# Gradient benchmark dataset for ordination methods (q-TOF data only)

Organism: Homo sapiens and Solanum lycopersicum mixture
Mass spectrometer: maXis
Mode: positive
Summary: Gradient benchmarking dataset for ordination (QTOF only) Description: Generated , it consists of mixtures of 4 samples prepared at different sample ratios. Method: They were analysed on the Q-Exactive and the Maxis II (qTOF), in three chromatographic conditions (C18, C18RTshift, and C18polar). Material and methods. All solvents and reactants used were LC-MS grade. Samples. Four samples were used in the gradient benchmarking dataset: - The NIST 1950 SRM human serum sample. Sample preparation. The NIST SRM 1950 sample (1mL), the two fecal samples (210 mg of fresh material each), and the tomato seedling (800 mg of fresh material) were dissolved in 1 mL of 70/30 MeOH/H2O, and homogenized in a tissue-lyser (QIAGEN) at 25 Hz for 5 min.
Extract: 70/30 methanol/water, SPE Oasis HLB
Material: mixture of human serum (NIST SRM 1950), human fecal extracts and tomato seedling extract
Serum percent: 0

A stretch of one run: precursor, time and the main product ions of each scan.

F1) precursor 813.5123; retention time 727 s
813.5109 ... 100
519.2914 ... 23
535.2898 ... 12
520.2964 ... 6
184.0725 ... 5
335.2568 ... 3
536.2936 ... 2
520.2546 ... 2
135.1172 ... 2
243.0834 ... 2
185.0836 ... 1
521.2892 ... 1
520.2123 ... 1
173.1343 ... 1

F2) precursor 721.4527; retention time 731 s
721.4534 ... 100
465.2131 ... 21
497.3070 ... 11
184.0762 ... 6
247.1274 ... 4
597.4664 ... 3
466.2158 ... 3
467.2142 ... 3
185.0826 ... 2
261.2278 ... 2
155.0074 ... 2
718.5347 ... 2
127.0479 ... 2
272.9668 ... 2

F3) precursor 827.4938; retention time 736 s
827.4920 ... 100
519.2905 ... 23
809.4846 ... 13
810.4745 ... 10
331.1774 ... 7
729.4181 ... 6
703.4034 ... 6
549.2587 ... 5
811.4858 ... 5
532.2634 ... 4
451.1899 ... 4
273.1932 ... 4
185.0436 ... 3
335.2549 ... 3

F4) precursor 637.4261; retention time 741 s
637.4221 ... 100
619.4196 ... 20
441.2750 ... 18
552.2784 ... 15
181.1212 ... 12
423.2671 ... 11
635.2885 ... 10
159.1190 ... 9
607.4035 ... 9
576.2752 ... 9
541.3780 ... 9
335.1490 ... 9
331.2070 ... 8
620.4168 ... 7

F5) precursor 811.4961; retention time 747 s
811.4946 ... 100
184.0720 ... 35
519.2941 ... 18
808.5224 ... 15
520.3105 ... 8
533.2725 ... 7
534.2747 ... 5
649.4415 ... 5
337.2790 ... 4
209.1137 ... 4
203.1294 ... 4

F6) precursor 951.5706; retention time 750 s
951.5587 ... 100
811.5025 ... 16
695.3134 ... 10
812.5021 ... 10
659.3640 ... 6
695.3591 ... 4
336.2596 ... 3
519.2991 ... 3
276.1992 ... 2

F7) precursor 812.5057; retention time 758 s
812.4977 ... 100
184.0714 ... 32
519.2896 ... 29
533.2755 ... 28
520.2872 ... 9
315.1997 ... 8
809.5357 ... 8
534.2765 ... 8
535.2919 ... 6
685.5055 ... 6
335.2596 ... 6
810.5325 ... 5
366.2806 ... 5
315.1338 ... 5

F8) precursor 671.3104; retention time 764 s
611.2867 ... 100
551.2652 ... 93
627.3192 ... 91
639.2817 ... 72
595.2921 ... 72
612.2902 ... 64
525.2857 ... 62
628.3204 ... 58
552.2729 ... 51
567.2944 ... 47
524.2770 ... 43
596.2933 ... 33
640.2854 ... 30
508.2808 ... 28

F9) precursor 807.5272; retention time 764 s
807.5238 ... 100
184.0705 ... 36
497.3052 ... 15
551.2828 ... 13
805.4919 ... 7
333.2065 ... 6
552.2820 ... 5
253.1390 ... 5
334.2110 ... 5
498.3125 ... 4
185.0779 ... 4
259.2128 ... 3
122.1033 ... 3

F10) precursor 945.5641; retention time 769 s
945.5522 ... 100
667.3323 ... 12
681.3470 ... 10
783.5129 ... 4
682.3410 ... 3
307.2003 ... 3

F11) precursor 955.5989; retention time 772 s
955.5944 ... 100
660.3613 ... 10
699.3341 ... 7
659.3703 ... 5

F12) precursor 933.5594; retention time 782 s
933.5560 ... 100
313.2733 ... 33
589.4808 ... 24
277.2163 ... 15
590.4803 ... 10
314.2809 ... 10
681.3314 ... 8
597.4125 ... 8
655.3319 ... 7
771.5087 ... 7
179.1401 ... 7
351.2496 ... 6
309.2440 ... 5
147.1139 ... 5
